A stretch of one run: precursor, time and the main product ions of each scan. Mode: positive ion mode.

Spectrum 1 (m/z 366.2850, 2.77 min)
56.9120 999
58.9160 405
80.9611 226
83.1070 108
88.0250 209
101.0140 775
117.1320 147
120.0670 57
132.8770 73
142.0921 75
157.1170 55
167.0990 58
168.8101 210
170.9691 145
177.9400 104
186.0490 72
202.1100 60
215.8740 80
225.1191 232
232.9280 92
242.9291 115
270.0351 87
271.0680 76
303.2151 135
312.8951 75
326.8500 74
331.0720 79
348.0410 166

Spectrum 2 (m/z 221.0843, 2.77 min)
56.9060 25
58.9021 16
69.1000 24
70.9410 14
73.0210 138
74.0470 22
75.0330 53
80.9700 18
83.1050 15
89.0101 15
91.0161 135
92.0340 13
93.0290 81
94.9750 18
104.9451 18
107.0991 27
109.1260 17
121.0720 26
123.0670 35
133.0720 14
135.0870 37
148.9670 999
153.0710 20
167.0931 23
177.0390 51
195.0090 24
205.0860 38
209.0210 66

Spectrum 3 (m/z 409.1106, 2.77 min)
56.9490 54
85.0770 19
91.0350 30
96.9861 21
100.9360 28
145.8650 23
152.9960 35
161.0620 23
166.9240 18
177.0810 24
189.1550 29
196.0570 18
210.9070 47
229.1140 999
242.0550 30
258.0960 20
263.8720 26
267.2860 24
271.0270 724
289.1151 22
332.8850 18
349.0690 116
356.1410 18
364.9630 22
374.0991 34
391.0590 39
391.4341 62
392.0960 18

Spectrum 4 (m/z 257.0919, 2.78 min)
54.9271 335
56.9520 999
69.0480 413
71.0470 312
74.9951 162
81.0310 266
83.0761 184
98.9951 199
105.0490 265
109.0051 315
119.0680 217
120.9941 172
121.9691 524
132.9310 206
135.9970 640
138.9741 186
141.0701 232
142.0701 949
145.0190 161
147.0341 277
152.9540 192
159.0711 160
173.1340 318
183.1030 286
199.0011 385
210.9601 300
215.2140 242
239.1221 463

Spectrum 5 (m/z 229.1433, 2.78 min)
54.9640 161
56.9700 143
69.0471 258
70.1030 334
82.9540 183
88.9711 337
95.0830 172
100.0910 999
101.0360 740
109.0190 506
111.0490 197
113.0401 144
114.0731 254
116.1310 140
121.1340 103
124.8530 117
130.9400 108
140.9600 129
154.8790 126
156.8940 156
159.1020 135
167.0181 124
177.2050 232
184.0761 318
195.0771 292
202.0630 546
211.8960 199
212.9290 102

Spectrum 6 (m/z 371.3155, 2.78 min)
56.9271 213
71.0410 237
71.9590 103
73.0360 999
75.0680 214
91.0710 844
92.9811 159
95.0870 88
97.0330 111
101.1060 249
111.1250 229
112.0110 89
113.0510 119
128.9800 202
130.0070 214
135.1350 170
148.1711 121
149.0020 181
151.1041 190
168.8910 123
187.1320 101
270.8981 168
285.0290 576
286.9791 893
303.1590 179
315.1700 128
355.1870 228
357.0410 542

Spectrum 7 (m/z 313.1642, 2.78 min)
54.9170 699
56.9620 46
64.9491 14
68.9601 15
72.9741 15
79.0890 53
81.0080 390
83.0150 13
85.1220 10
91.0490 999
97.0200 17
99.0750 87
100.0830 18
107.1341 19
108.9310 15
111.0140 14
123.0950 15
125.1281 15
148.9861 423
150.0180 316
153.0970 25
224.1280 14
225.1450 858
226.9701 13
279.0760 10
295.9180 11

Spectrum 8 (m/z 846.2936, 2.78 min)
124.8350 130
132.9380 167
147.8820 140
149.0010 236
166.9800 234
175.8640 170
208.8790 148
220.9790 626
222.9260 148
225.1050 999
239.1210 852
294.9380 187
295.2780 559
298.8741 255
310.8280 86
312.9500 89
355.0660 112
393.1090 147
410.6640 187
433.2800 129
451.9581 110
543.0030 84
596.9790 155
643.0251 126
662.9650 178
704.1900 104
717.0060 132
774.7190 90

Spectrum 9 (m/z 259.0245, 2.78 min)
44.9131 155
54.9200 200
57.0690 181
94.8851 195
99.1000 201
100.9971 354
107.1290 140
110.9530 416
123.0540 184
128.9731 597
132.9810 129
142.0721 148
147.0771 133
149.0900 202
156.8010 194
159.0000 809
166.9870 263
174.9880 203
177.1671 183
185.0850 278
189.1420 151
196.9211 260
199.2190 154
203.1661 166
212.9781 438
215.0440 999
216.9370 479
241.0521 323

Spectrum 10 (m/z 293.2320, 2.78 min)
56.9760 77
58.9031 165
68.9981 103
70.9741 39
87.1031 64
95.0060 49
97.0871 54
100.9780 999
102.0000 54
107.0030 59
109.0920 43
121.1391 76
123.0530 138
131.0521 51
134.9590 41
148.9980 186
153.0370 52
162.9990 82
167.1200 44
176.9840 56
181.1420 51
193.1650 39
202.1161 64
233.1740 39
235.1830 50
236.9210 75
237.2650 40
275.2950 82

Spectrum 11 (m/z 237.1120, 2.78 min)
56.9120 579
58.9630 566
69.0110 288
81.0310 395
82.9700 443
93.0130 599
95.0870 999
97.0820 331
105.0290 565
107.0590 587
109.1110 481
111.0790 488
119.0230 404
121.1351 844
124.9290 338
135.1380 304
137.1131 659
141.0370 404
142.0051 400
145.1000 410
158.9941 306
161.0480 445
176.8890 275
179.1730 592
180.9870 406
209.0521 261
219.1360 621
220.0891 712

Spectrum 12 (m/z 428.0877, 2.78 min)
56.9420 104
57.9440 25
67.0020 12
69.0640 25
71.0651 203
72.0160 38
81.0510 29
92.9430 11
98.0930 12
100.9650 23
121.1350 138
122.0721 42
131.1261 13
139.0930 300
140.1290 157
149.0640 35
157.0620 17
158.0490 11
185.0641 235
186.0311 184
203.1010 999
204.0901 660
205.1470 30
206.0950 12
230.9460 13
273.0020 16
286.9680 17
410.6901 12

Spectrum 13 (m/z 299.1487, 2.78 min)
44.9250 113
57.0151 707
69.0540 215
71.0360 203
81.1001 160
83.0571 480
85.0360 305
90.9821 136
95.0890 209
97.0460 117
99.1300 186
109.1150 176
111.0310 124
123.0970 228
142.0411 118
143.0401 191
145.0470 126
147.1300 109
163.0180 115
167.0570 138
226.9130 122
229.1530 335
253.1640 166
263.0431 115
281.0780 999
282.9680 373
283.3490 132
285.0810 191

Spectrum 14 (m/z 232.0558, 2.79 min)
56.9670 227
59.9470 173
67.1000 152
69.9830 202
81.0720 190
90.9320 147
95.0260 343
97.0291 395
99.0320 999
99.9570 672
102.0920 176
105.0211 291
118.1251 189
127.0441 169
128.9401 285
137.1531 142
147.0810 231
150.0030 266
158.8440 194
159.9181 145
173.8830 153
184.1291 169
186.0681 144
201.8860 179
204.0690 733
215.0341 168
219.9210 142
229.8291 211

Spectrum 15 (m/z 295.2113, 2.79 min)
56.9650 80
58.8871 12
73.0301 205
74.9210 10
80.9751 11
83.0131 12
84.9591 16
91.0470 234
101.0360 11
121.0571 14
137.0601 20
149.0140 10
175.1170 10
203.1230 10
211.0211 10
221.2050 24
225.0571 999
227.0090 150
228.8620 14
277.1041 12

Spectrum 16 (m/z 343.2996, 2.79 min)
54.9370 78
56.9360 179
71.1040 119
72.9751 434
74.0270 78
74.9280 80
80.9810 76
91.0071 281
93.0660 74
99.0151 88
101.1300 193
104.9730 543
108.9921 77
125.0600 139
135.0090 97
147.1861 109
163.0430 999
175.0180 90
201.8870 196
202.2031 91
219.1620 112
219.9440 358
240.1361 110
254.9680 99
271.0160 75
287.1810 82
325.1930 230
327.0130 92

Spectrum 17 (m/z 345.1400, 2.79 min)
54.9441 186
56.8910 120
82.9170 118
85.0811 107
87.0670 190
99.0610 999
108.0841 592
115.0190 121
120.9300 104
131.0181 82
133.1210 99
174.9080 181
201.0221 87
216.0360 101
217.0190 142
221.9730 231
222.7611 93
223.1601 79
226.9700 94
246.1691 157
247.2231 88
253.8881 82
256.2110 114
257.2440 81
302.1530 80
317.9380 243
318.3510 166
328.0090 116

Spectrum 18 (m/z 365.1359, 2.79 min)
56.9450 295
84.9960 448
99.1120 366
101.0351 573
110.9330 561
123.1000 792
125.0120 459
133.0020 372
149.1960 334
149.9170 477
150.9010 464
169.0510 442
173.0841 403
183.9901 355
197.9000 299
207.0820 541
216.9420 320
224.0700 421
241.2400 346
279.9760 310
280.7900 289
281.2641 328
296.6920 313
307.2191 803
311.3290 298
324.6630 304
347.1420 999
348.0401 310

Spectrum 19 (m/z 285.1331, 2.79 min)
56.9480 619
71.0810 352
88.0591 240
90.8591 131
95.0730 168
99.1370 337
111.0331 133
124.9780 150
144.0640 151
145.0160 313
154.9440 124
160.9580 388
162.9910 867
171.0710 253
172.8990 130
203.0440 135
217.0050 312
219.0410 999
225.8671 203
233.0830 211
234.7420 125
244.0451 129
244.9880 303
262.9810 185
268.1910 138
269.1700 199
269.8521 376
271.8830 180

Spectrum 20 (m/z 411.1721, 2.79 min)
56.9451 79
70.9721 117
84.9610 75
121.0510 65
123.0780 72
181.0551 199
182.9130 63
189.0800 75
195.2060 176
215.1210 83
223.2310 168
229.1610 99
230.1330 214
230.9020 610
238.1740 63
259.0640 126
270.3390 138
273.1461 341
323.8640 63
327.0340 999
342.9320 152
351.1721 145
354.9490 117
369.0650 372
383.0140 248
384.7250 76
393.0451 96
393.8640 66

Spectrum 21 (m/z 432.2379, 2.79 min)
68.9260 55
73.0530 21
81.0580 26
84.0040 22
91.0231 80
98.8771 56
111.0461 20
119.1271 999
129.0480 89
133.1511 20
135.0000 442
147.1000 40
149.1031 28
169.0350 20
211.0540 21
212.0891 31
285.1450 24
291.0891 30
328.2891 21
343.9590 35
360.2201 24
360.8900 75
361.8880 53
379.1100 48
381.0670 29
388.7090 29
414.0310 111
415.1311 56

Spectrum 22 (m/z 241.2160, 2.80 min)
54.9960 140
56.9610 249
69.0820 154
71.0091 103
80.8900 105
82.9980 130
86.0700 126
95.0321 143
97.1250 113
100.1150 77
104.9160 81
109.0910 144
111.0840 154
114.0111 103
121.1450 108
141.0170 104
142.1631 57
148.9900 79
156.8430 321
157.1840 57
159.0381 160
163.1431 75
197.0680 999
199.0211 60
205.1991 88
213.0760 300
215.0270 139
223.0761 92

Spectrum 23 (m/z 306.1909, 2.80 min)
68.9070 27
73.0451 108
80.9870 26
87.9610 32
93.1271 32
96.8850 59
98.9780 999
106.8701 28
119.0831 19
126.9850 22
135.1380 33
135.9870 44
142.9350 43
159.1880 19
161.0490 22
164.0140 206
164.9461 145
197.0891 20
203.0500 22
206.9981 44
212.1150 20
216.0831 45
218.2131 38
223.9830 26
227.1441 58
229.2120 19
278.2080 20
288.1441 44

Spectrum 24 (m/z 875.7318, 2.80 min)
91.0261 42
107.8800 68
133.9900 95
160.9020 42
173.2241 46
189.9810 141
228.0440 78
272.1131 53
294.9621 81
403.9290 65
449.0980 134
449.5320 999
451.4201 90
453.2700 96
471.5060 41
496.0100 57
547.7820 62
604.8251 64
610.0270 45
620.6981 46
703.2870 41
744.7080 78
747.8630 43
750.9330 49
759.2100 55
767.1710 41
781.4730 87
811.2640 61

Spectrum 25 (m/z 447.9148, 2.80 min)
72.9500 158
90.9431 283
98.9620 947
100.9970 119
108.9600 127
148.8080 162
150.0961 246
166.8871 99
168.9920 107
208.9310 509
226.8091 197
301.0191 137
319.1581 160
321.0290 546
327.9091 216
343.9800 112
355.2831 111
359.8300 143
360.7421 180
361.3300 304
362.0530 999
375.7930 148
404.2710 109
405.1430 101
413.2140 169
421.7431 131
430.8430 199
431.1820 181

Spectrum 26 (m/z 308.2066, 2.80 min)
57.0220 285
58.9260 368
70.9660 75
72.9530 154
85.0751 78
86.9541 80
95.1000 132
98.9391 137
100.9420 999
113.0731 65
115.0041 80
117.1410 151
120.9580 426
121.9621 206
129.0860 161
140.9990 57
159.0151 144
173.0790 55
175.9520 59
213.0421 204
213.8200 158
214.1380 97
229.9140 66
231.1080 82
248.9210 119
249.2861 69
289.9861 91
291.3100 128

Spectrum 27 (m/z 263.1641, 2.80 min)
56.9240 737
68.9820 513
81.0511 429
90.9060 230
92.9480 257
95.0511 815
109.0560 637
111.0920 364
113.0840 520
121.1051 999
123.0470 727
133.1531 254
137.1330 521
139.0000 288
144.9590 479
149.1030 365
160.9670 443
162.9260 474
171.8170 328
179.0350 253
191.0170 257
199.0030 285
203.1261 458
207.2010 326
217.0990 991
219.2141 347
227.1290 300
246.1631 259

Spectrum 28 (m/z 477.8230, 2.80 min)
91.0990 194
221.0130 744
224.1681 174
224.7540 171
225.2290 193
225.9601 241
226.9781 338
240.1501 314
240.9780 468
242.1820 460
260.0810 186
264.7570 163
280.0650 250
295.9350 293
296.9301 956
297.9991 390
300.0570 264
314.0110 357
349.8480 283
356.1641 177
356.9330 188
358.1130 341
371.2991 514
371.9841 999
389.7380 211
396.1800 172
420.7031 345
442.8370 172

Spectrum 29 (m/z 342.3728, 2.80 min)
54.9460 176
56.9441 243
66.8881 26
68.8840 56
71.0310 71
72.9850 179
73.9470 38
88.0711 39
91.1030 61
92.1180 56
95.0580 109
97.0101 43
99.0310 999
100.0401 350
121.0520 29
148.9030 27
151.1110 28
163.0370 36
184.1130 26
215.2381 39
220.2030 33
225.8560 45
239.2750 49
242.9171 44
268.2120 36
279.2130 31
324.0120 49
325.8570 149

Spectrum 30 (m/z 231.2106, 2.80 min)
54.9970 911
55.9950 278
57.0070 857
68.9940 643
95.1120 376
98.8670 269
99.9250 481
100.9890 331
102.0430 368
104.9401 558
107.0871 391
109.0471 593
119.1090 408
121.0301 595
127.9650 264
132.9141 414
147.1821 329
148.8560 262
158.9920 313
167.0810 556
168.9510 316
171.0921 339
172.0740 326
175.0200 721
185.2160 380
189.0571 866
203.0560 449
213.1070 999

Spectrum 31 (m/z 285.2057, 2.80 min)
54.9610 230
56.9510 189
68.9880 106
71.0540 158
86.0640 86
88.0151 524
88.9940 286
90.0461 112
95.0300 115
99.0450 932
103.1400 84
112.0380 87
131.8910 82
141.9760 865
143.0090 999
144.0970 943
159.8840 834
160.9140 85
170.0741 129
215.7490 183
216.0690 222
222.9251 87
226.0150 92
243.9451 152
262.0041 88
267.0161 120
268.8760 230
270.7930 90

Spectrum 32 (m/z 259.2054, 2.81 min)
71.0811 180
86.0630 387
95.0131 231
99.0641 317
108.9371 155
128.9510 638
141.0610 154
142.0340 413
147.0080 277
151.1451 165
156.9300 336
158.9411 974
161.0491 232
163.0761 176
166.8401 482
175.1400 349
177.0770 206
182.8841 209
184.8900 281
189.0830 315
196.9551 279
199.1340 181
203.1500 337
213.0520 999
214.9790 654
216.9430 179
240.9990 567
246.8830 212

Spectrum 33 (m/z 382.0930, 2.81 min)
58.9371 163
83.0930 71
90.9800 76
98.1011 62
101.0431 163
114.9311 135
117.1280 60
164.2110 73
175.1440 47
196.8991 305
212.7890 108
213.1031 57
215.1050 138
222.1640 70
240.1870 59
241.0110 999
243.7591 49
250.0160 46
258.9540 527
265.8510 65
267.9160 76
293.8121 63
306.0981 51
313.7260 59
335.9141 51
339.0960 54
347.2801 139
364.2690 57

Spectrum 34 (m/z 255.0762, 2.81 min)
54.8970 267
56.9911 999
66.8970 116
68.9710 377
70.9690 253
81.0811 113
85.0020 252
88.1010 105
95.1120 217
98.9641 220
109.0300 228
111.0520 257
114.0610 341
121.0451 217
123.0300 177
124.9941 122
135.0450 135
137.0340 300
139.0260 189
142.0031 195
150.9241 103
167.1451 188
179.1501 160
195.1000 141
198.9200 213
211.1471 132
227.1740 115
237.0820 357

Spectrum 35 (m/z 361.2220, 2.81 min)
56.9960 283
71.0110 225
72.9681 243
98.9750 333
99.9030 229
100.9770 366
105.0471 438
106.9390 201
126.9900 168
128.9431 999
147.0741 209
150.8161 224
163.0901 714
166.8581 453
185.1230 761
188.8530 167
192.9421 189
201.1351 338
219.2100 462
226.1280 372
228.9400 179
235.8680 172
241.2640 171
253.1090 247
298.2870 197
301.3050 278
342.9390 167
343.2550 524

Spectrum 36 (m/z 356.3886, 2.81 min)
56.9711 209
68.9500 62
70.9360 73
73.0451 692
74.0990 290
83.1160 60
88.0430 67
89.0470 88
91.1090 588
91.9461 118
109.1140 57
114.9871 61
118.0710 59
123.1220 63
155.1350 63
161.1000 179
177.1330 134
196.9521 58
249.2050 202
253.0830 52
263.0331 57
269.8030 68
282.1790 79
284.9930 297
285.9440 999
320.1490 88
321.3150 57
339.3020 89

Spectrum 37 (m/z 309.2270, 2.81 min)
56.9361 103
59.0330 28
69.0590 69
71.0330 17
73.0591 233
81.0711 25
83.0610 39
85.0400 38
91.0831 208
93.0460 17
101.0861 38
102.0800 23
109.1301 21
111.1470 42
123.0790 21
134.8980 26
140.8761 22
145.0340 27
149.0611 31
163.1360 22
221.0611 736
225.0600 413
227.1800 77
239.0441 999
247.1330 20
265.1000 22
275.2320 18
293.3540 25

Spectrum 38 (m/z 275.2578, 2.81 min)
44.9151 720
54.9550 397
56.9521 970
66.9390 341
68.9570 339
70.9830 332
82.9831 249
85.1171 492
95.0560 521
105.1291 480
109.1500 550
118.9920 420
120.9731 546
123.0481 684
137.0431 248
144.8431 247
150.9621 265
171.1430 240
173.0740 301
175.1621 434
193.0820 279
197.1070 475
201.1171 469
213.1790 474
222.8460 259
229.1300 280
233.1491 921
257.0121 999

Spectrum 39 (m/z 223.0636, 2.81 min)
42.9131 15
52.9301 13
54.9011 999
56.9030 44
68.9180 31
71.0310 13
78.9901 110
81.0250 331
82.9721 16
95.0480 24
96.9670 19
99.0280 28
104.9680 226
106.9990 14
109.0251 21
119.0330 15
123.1670 21
137.0170 16
146.9311 35
151.1810 11
165.0561 16
197.0990 29
207.0321 18
209.1150 10

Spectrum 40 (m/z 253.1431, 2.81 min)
56.9190 555
59.0090 199
68.9800 219
80.9081 203
83.0360 144
85.0580 114
94.9830 323
97.0831 190
99.0200 999
109.0380 298
111.0590 126
113.0200 142
123.0390 327
135.0501 133
137.0970 203
140.9731 782
147.1650 116
151.0891 192
153.0080 181
154.9920 152
179.1050 453
192.9890 169
197.0721 920
211.1990 121
228.8891 211
230.0911 174
235.0850 172
236.1731 125

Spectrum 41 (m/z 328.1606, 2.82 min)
81.1010 53
86.0710 61
95.0641 80
97.0890 53
99.0710 463
122.1170 42
137.1430 46
147.0070 56
153.0200 47
185.0100 56
186.9110 37
221.1880 999
223.0701 39
224.9860 379
226.0061 77
226.9860 40
228.9900 63
230.1500 56
233.0951 139
234.1380 42
239.0930 962
239.7620 41
244.0691 88
256.0210 42
275.2300 53
282.0401 38
294.1521 56
310.1180 42

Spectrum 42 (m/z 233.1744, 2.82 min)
57.0740 627
58.9201 999
71.0681 234
81.0300 168
85.0800 175
95.0390 197
98.9870 224
104.9900 200
106.9900 215
119.1110 195
120.8960 182
123.1671 196
131.0440 367
133.1381 306
134.9330 217
144.8770 249
149.0601 361
158.9991 207
173.1011 283
175.1181 179
177.0840 297
187.2281 386
188.9020 206
191.0921 316
205.0370 243
215.0960 555
216.9621 209
218.9770 260

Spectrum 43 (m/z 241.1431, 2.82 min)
54.9241 120
56.9341 279
69.0060 173
71.0250 90
81.0421 131
83.0800 165
84.9081 133
86.1050 215
93.0371 71
97.0670 125
100.0200 65
109.0181 69
111.1111 108
122.8971 69
125.0890 88
127.1170 79
139.0511 93
141.0510 81
156.8741 350
158.8801 215
167.1380 63
174.9220 105
185.1650 58
196.9770 999
212.9621 340
215.0230 87
222.9150 60
223.2270 103

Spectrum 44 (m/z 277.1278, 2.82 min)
57.0010 306
68.9821 109
80.9840 79
97.0220 60
99.0581 222
118.8580 71
133.0731 100
137.1201 100
143.1281 73
147.1320 64
149.0381 74
151.0811 59
157.0380 388
159.1210 108
171.0490 71
175.1890 79
177.1321 130
183.1551 87
203.1540 120
204.8571 102
214.9850 61
217.0141 107
218.9210 99
220.8120 119
221.1201 111
231.2520 77
235.2020 999
259.1011 160

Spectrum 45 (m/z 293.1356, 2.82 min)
57.0400 127
58.9571 182
69.0451 21
70.9950 75
78.9290 29
84.9811 61
101.0680 999
120.9990 47
123.0400 80
124.9771 23
134.9450 42
136.8630 22
149.0050 161
153.0470 29
164.0870 34
164.9650 23
169.1280 26
173.2041 30
173.8660 23
186.9101 31
198.9560 25
219.1200 41
233.0640 22
235.1401 43
237.1320 53
247.0851 65
274.9020 55
275.2501 46

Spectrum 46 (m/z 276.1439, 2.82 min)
54.9721 108
59.9290 71
68.8990 93
83.0370 37
85.0660 65
99.0330 999
100.0540 114
100.8500 35
108.1270 55
134.8580 49
144.0151 56
144.8971 41
157.8720 36
158.8800 45
167.0560 38
177.1511 122
179.8680 46
186.9870 74
199.0050 60
202.8940 101
203.9821 248
213.1631 29
217.2040 144
218.9360 32
220.1930 29
222.1170 236
257.9200 74
259.2760 36

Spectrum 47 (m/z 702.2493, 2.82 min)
64.9230 193
73.0401 336
90.1220 263
149.0540 281
150.8810 203
167.2020 723
221.0660 300
222.1001 402
225.0250 999
225.8060 522
239.0941 312
241.1760 977
243.1860 221
295.1100 436
301.1040 240
317.2770 231
356.8480 395
371.2991 237
372.8680 212
390.0670 240
499.0690 243
514.1490 219
569.4470 224
623.7690 241
639.1850 196
641.1930 250
648.3910 338
666.2380 337

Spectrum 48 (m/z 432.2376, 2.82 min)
57.0500 130
69.0480 76
70.9780 654
82.8700 61
85.0510 450
86.0720 65
86.9630 52
98.9450 999
119.1120 518
120.0170 237
123.1641 86
128.9110 64
135.0440 142
136.1421 169
148.9850 214
169.0171 73
208.9790 62
210.8060 189
243.1031 67
284.2800 92
284.9320 70
315.6780 59
321.0911 82
323.1041 54
346.9791 66
362.9991 193
398.0290 56
415.2210 127

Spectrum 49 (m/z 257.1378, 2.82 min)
42.9570 111
57.0350 449
58.9710 89
71.0720 275
81.0271 185
84.9700 96
95.0750 145
97.0751 183
99.0880 210
102.9820 88
108.0620 999
116.9301 95
121.0641 113
122.0310 148
123.1080 90
135.9940 809
140.9570 131
142.1300 452
145.0470 92
158.0180 91
159.1260 144
175.0820 99
183.1571 174
187.1210 99
197.0660 98
198.9270 111
213.1870 161
239.0480 246

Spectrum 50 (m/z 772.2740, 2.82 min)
107.9781 219
125.0830 234
149.0710 173
166.9551 242
169.0170 194
207.8981 230
220.8471 472
221.9791 368
226.8220 267
239.0020 575
239.9530 999
242.0600 211
251.2040 329
255.0000 175
261.2930 342
295.1020 329
300.8260 406
310.0361 223
314.1590 165
337.0750 253
358.1860 173
359.9740 269
369.1060 172
370.9220 309
416.9051 165
474.2560 221
509.1760 256
531.5250 241

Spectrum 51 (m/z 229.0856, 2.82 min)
54.9480 54
55.9500 11
56.9501 25
67.0390 16
69.0031 159
69.9850 16
71.0741 20
72.9280 16
80.0230 10
81.1091 16
83.0550 35
84.0571 12
88.0120 57
96.9340 11
100.0930 999
101.0950 20
108.0490 242
109.0490 19
111.0511 22
113.0710 13
114.1310 115
115.0431 92
123.0780 23
142.1410 28
151.0121 35
183.0190 13

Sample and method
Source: Homo sapiens
Acquired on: Orbitrap Eclipse
Method: MS/MS in quadrupole linear ion trap
Material: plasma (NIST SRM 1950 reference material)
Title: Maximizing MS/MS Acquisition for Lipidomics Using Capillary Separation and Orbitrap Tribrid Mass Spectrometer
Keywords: lipidomics, nanoLC, tribrid instrument
